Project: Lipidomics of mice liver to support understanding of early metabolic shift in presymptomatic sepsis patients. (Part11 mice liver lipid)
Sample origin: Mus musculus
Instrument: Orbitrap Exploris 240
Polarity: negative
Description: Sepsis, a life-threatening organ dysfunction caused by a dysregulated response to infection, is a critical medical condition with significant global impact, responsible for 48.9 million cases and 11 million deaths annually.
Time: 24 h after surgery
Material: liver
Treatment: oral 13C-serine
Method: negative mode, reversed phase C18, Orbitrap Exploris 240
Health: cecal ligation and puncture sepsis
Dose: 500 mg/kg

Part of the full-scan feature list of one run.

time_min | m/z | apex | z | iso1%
13.49 | 875.144 | 6.1e5 | 1 | 88
13.49 | 1001.172 | 5.6e5 | 1 | 81
13.49 | 1028.192 | 3.6e5 | 1 | 87
13.53 | 951.233 | 1.4e6 | 1 | 87
13.53 | 1019.221 | 4.7e5 | 1 | 100
13.53 | 941.205 | 3.9e5 | 1 | 85
13.57 | 965.195 | 1.6e6 | 1 | 93
13.57 | 1109.249 | 7.7e5 | 1 | 101
13.57 | 875.144 | 6.3e5 | 1 | 80
13.59 | 1012.201 | 4.1e5 | 1 | 96
13.59 | 1011.199 | 3.6e5 | - | -
13.60 | 202.079 | 2.6e6 | 1 | 9
13.60 | 993.649 | 9.0e5 | 1 | 73
13.60 | 987.632 | 6.1e5 | 1 | 54
13.60 | 203.087 | 6.1e5 | - | -
13.60 | 1061.637 | 3.8e5 | 1 | 59
13.61 | 857.674 | 1.2e7 | 1 | 65
13.61 | 1173.290 | 9.2e6 | 1 | 106
13.61 | 1243.256 | 4.9e6 | 1 | 108
13.61 | 223.028 | 3.3e6 | - | -
13.61 | 239.060 | 3.0e6 | - | -
13.61 | 925.662 | 2.5e6 | 1 | 65
13.61 | 1163.261 | 1.7e6 | 1 | 96
13.61 | 313.078 | 1.4e6 | 1 | 25
13.61 | 1241.277 | 1.1e6 | - | -
13.61 | 1190.279 | 9.1e5 | 1 | 108
13.61 | 847.645 | 6.1e5 | 1 | 79
13.61 | 1263.178 | 5.8e5 | 1 | 107
13.61 | 224.027 | 4.8e5 | - | -
13.61 | 1200.288 | 4.4e5 | 1 | 84
13.61 | 915.633 | 3.9e5 | 1 | 81
13.61 | 297.047 | 3.8e5 | - | -
13.61 | 240.059 | 3.8e5 | - | -
13.61 | 1272.208 | 3.5e5 | 1 | 116
13.61 | 491.359 | 3.5e5 | 1 | 34
13.61 | 225.025 | 3.4e5 | - | -
13.62 | 1242.277 | 1.4e6 | - | -
13.62 | 1262.180 | 4.6e5 | - | -
13.62 | 1055.620 | 3.9e5 | 1 | 52
13.63 | 831.659 | 5.6e6 | 1 | 57
13.63 | 899.646 | 1.1e6 | 1 | 58
13.63 | 743.139 | 3.6e5 | 1 | 69
13.63 | 967.634 | 3.5e5 | 1 | 75
13.64 | 1115.212 | 5.4e5 | 1 | 95
13.65 | 860.637 | 4.1e5 | 1 | 55
13.65 | 729.473 | 3.6e5 | 1 | 45
13.76 | 815.178 | 4.0e5 | 1 | 78
13.76 | 1020.221 | 3.4e5 | 1 | 71
13.81 | 664.588 | 3.1e6 | 1 | 61
13.81 | 654.560 | 1.9e6 | - | -
13.81 | 638.573 | 1.6e6 | 1 | 57
13.81 | 655.563 | 1.6e6 | - | -
13.81 | 656.563 | 1.1e6 | 1 | 45
13.81 | 732.576 | 1.0e6 | 1 | 54
13.81 | 628.544 | 8.9e5 | 1 | 56
13.81 | 677.566 | 6.0e5 | 1 | 59
13.83 | 706.560 | 5.6e5 | 1 | 67
13.84 | 854.672 | 1.1e6 | 1 | 70
13.84 | 859.690 | 6.3e5 | 1 | 65
13.84 | 844.643 | 4.8e5 | 1 | 77
13.85 | 922.659 | 3.5e5 | 1 | 69
13.86 | 828.656 | 8.0e5 | 1 | 61
13.89 | 690.604 | 4.4e6 | 1 | 57
13.89 | 680.575 | 2.4e6 | 1 | 67
13.89 | 707.594 | 1.6e6 | 1 | 52
13.89 | 758.591 | 1.3e6 | 1 | 59
13.89 | 703.581 | 9.9e5 | 1 | 60
13.89 | 804.581 | 3.9e5 | 1 | 67
13.91 | 664.588 | 1.2e6 | 1 | 45
13.92 | 1317.275 | 2.5e6 | 1 | 122
13.92 | 1264.297 | 8.0e5 | 1 | 99
13.92 | 1315.297 | 4.9e5 | 1 | 124
13.92 | 743.139 | 3.9e5 | - | -
13.94 | 1247.309 | 3.5e6 | 1 | 117
13.94 | 223.028 | 1.2e6 | - | -
13.94 | 1237.280 | 9.2e5 | 1 | 123
13.94 | 202.079 | 8.7e5 | 1 | 12
13.94 | 239.060 | 8.5e5 | - | -
13.94 | 313.078 | 7.9e5 | 1 | 22
13.94 | 1328.167 | 5.6e5 | 1 | 95
13.95 | 845.675 | 1.0e6 | 1 | 51
13.95 | 1116.213 | 5.4e5 | 1 | 92
13.95 | 1115.212 | 4.4e5 | - | -
13.98 | 1183.268 | 4.1e5 | 1 | 102
14.10 | 678.604 | 1.1e6 | 1 | 49
14.10 | 668.575 | 6.0e5 | 1 | 62
14.10 | 695.594 | 4.0e5 | 1 | 54
14.12 | 652.589 | 3.5e5 | 1 | 56
14.21 | 1321.328 | 2.1e6 | 1 | 131
14.21 | 1391.296 | 1.7e6 | 1 | 116
14.21 | 1313.298 | 9.9e5 | 1 | 78
14.21 | 223.028 | 8.5e5 | - | -
14.21 | 1312.300 | 7.6e5 | - | -
14.21 | 202.079 | 6.2e5 | 1 | 13
14.21 | 1311.299 | 5.4e5 | - | -
14.21 | 1338.315 | 4.9e5 | 1 | 125
14.21 | 1389.315 | 4.5e5 | 1 | 122
14.21 | 239.060 | 4.4e5 | - | -
14.21 | 313.078 | 4.1e5 | 1 | 19
14.22 | 859.690 | 1.6e6 | 1 | 57
14.22 | 927.678 | 4.3e5 | 1 | 60
14.25 | 685.543 | 4.7e5 | 1 | 36
14.25 | 757.505 | 4.3e5 | 1 | 40
14.35 | 310.931 | 5.7e5 | - | -
14.36 | 682.591 | 1.2e7 | 1 | 66
14.36 | 709.609 | 7.3e6 | 1 | 58
14.36 | 705.597 | 3.8e6 | 1 | 62
14.36 | 242.943 | 6.5e5 | - | -
14.36 | 1332.215 | 6.5e5 | 1 | 64
14.36 | 762.582 | 4.4e5 | 1 | 63
14.36 | 718.616 | 3.7e5 | - | -
14.36 | 771.478 | 3.5e5 | 1 | 59
14.37 | 692.619 | 3.3e7 | 1 | 60
14.37 | 760.607 | 8.7e6 | 1 | 63
14.37 | 202.079 | 2.4e6 | 1 | 10
14.37 | 806.596 | 1.6e6 | 1 | 71
14.37 | 203.087 | 6.7e5 | - | -
14.37 | 378.918 | 5.0e5 | - | -
14.37 | 1330.211 | 3.9e5 | 1 | 122
14.39 | 446.906 | 3.6e5 | - | -
14.40 | 666.604 | 6.9e6 | 1 | 55
14.40 | 656.575 | 2.5e6 | 1 | 61
14.40 | 734.591 | 2.1e6 | 1 | 58
14.40 | 780.581 | 4.3e5 | 1 | 70
14.41 | 679.581 | 1.0e6 | 1 | 64
14.45 | 1395.347 | 1.2e6 | 1 | 128
14.45 | 1465.316 | 9.8e5 | 1 | 119
14.45 | 223.028 | 6.5e5 | - | -
14.45 | 1412.333 | 3.6e5 | 1 | 109
14.45 | 1385.318 | 3.6e5 | 1 | 128
14.45 | 239.060 | 3.4e5 | - | -
14.55 | 711.625 | 5.0e5 | 1 | 66
14.55 | 762.622 | 3.6e5 | 1 | 59
14.56 | 694.635 | 1.6e6 | 1 | 70
14.56 | 684.606 | 6.9e5 | - | -
14.56 | 685.610 | 5.0e5 | - | -
14.56 | 686.609 | 3.9e5 | 1 | 51
14.65 | 680.620 | 1.2e6 | 1 | 57
14.65 | 697.610 | 4.1e5 | 1 | 56
14.66 | 670.591 | 6.0e5 | 1 | 55
14.67 | 1469.366 | 6.2e5 | 1 | 140
14.67 | 223.028 | 4.0e5 | - | -
14.88 | 223.028 | 3.5e5 | - | -
14.89 | 694.635 | 3.1e6 | 1 | 59
14.89 | 684.606 | 1.5e6 | 1 | 60
14.90 | 711.625 | 1.0e6 | 1 | 61
14.90 | 707.613 | 7.4e5 | 1 | 60
14.90 | 762.622 | 6.7e5 | 1 | 71
15.17 | 1421.949 | 3.9e5 | 1 | 89
15.22 | 1447.965 | 1.8e6 | 1 | 94
15.22 | 1469.947 | 6.6e5 | 1 | 86
15.45 | 1449.980 | 8.1e5 | 1 | 87
20.97 | 238.932 | 5.9e5 | - | -
20.97 | 374.906 | 4.1e5 | - | -
20.98 | 306.919 | 6.4e5 | - | -
20.98 | 578.869 | 6.1e5 | 1 | 8
20.98 | 442.894 | 4.6e5 | 1 | 11
20.99 | 510.881 | 5.9e5 | - | -
20.99 | 646.856 | 5.4e5 | 1 | 11
20.99 | 714.843 | 4.6e5 | 1 | 16
21.00 | 202.079 | 1.1e6 | 1 | 12
21.00 | 782.830 | 4.3e5 | - | -
21.01 | 860.847 | 5.9e5 | 1 | 23
21.01 | 566.903 | 5.4e5 | 1 | 20
21.01 | 634.890 | 5.1e5 | 1 | 26
21.01 | 430.928 | 5.0e5 | 1 | 23
21.01 | 770.864 | 4.4e5 | 1 | 22
21.01 | 249.978 | 3.5e5 | - | -
21.02 | 316.948 | 2.6e6 | 1 | 6
21.02 | 452.922 | 2.2e6 | 1 | 9
21.02 | 588.897 | 2.0e6 | 1 | 10
21.02 | 384.935 | 1.9e6 | 1 | 9
21.02 | 656.885 | 1.5e6 | 1 | 11
21.02 | 362.941 | 1.4e6 | 1 | 16
21.02 | 724.872 | 1.2e6 | 1 | 13
21.02 | 235.926 | 6.2e5 | - | -
21.02 | 536.884 | 6.0e5 | - | -
21.02 | 672.859 | 5.8e5 | - | -
21.02 | 808.834 | 5.2e5 | - | -
21.02 | 718.854 | 5.0e5 | 1 | 22
21.02 | 702.877 | 4.4e5 | 1 | 29
21.02 | 498.915 | 4.4e5 | 1 | 22
21.02 | 468.896 | 4.1e5 | - | -
21.02 | 876.822 | 3.8e5 | 1 | 25
21.02 | 928.835 | 3.7e5 | 1 | 20
21.03 | 248.960 | 3.0e6 | 1 | 6
21.03 | 520.910 | 2.1e6 | 1 | 9
21.03 | 226.966 | 9.2e5 | 1 | 17
21.03 | 792.859 | 8.6e5 | - | -
21.03 | 604.871 | 7.5e5 | - | -
21.03 | 740.846 | 5.3e5 | - | -
21.03 | 786.841 | 4.9e5 | - | -
21.03 | 854.829 | 4.2e5 | 1 | 34
21.04 | 294.953 | 8.4e5 | 1 | 21
21.04 | 582.880 | 7.0e5 | 1 | 10
21.04 | 446.905 | 4.5e5 | - | -
21.05 | 378.918 | 6.5e5 | - | -
21.05 | 650.867 | 5.9e5 | 1 | 14
21.06 | 514.893 | 5.3e5 | - | -
21.06 | 310.931 | 3.9e5 | - | -
21.07 | 254.917 | 3.5e5 | - | -
21.37 | 249.978 | 4.8e5 | - | -
21.37 | 235.926 | 4.1e5 | 1 | 6
21.37 | 215.868 | 4.1e5 | - | -
21.37 | 225.897 | 3.9e5 | - | -
21.37 | 239.949 | 3.6e5 | - | -
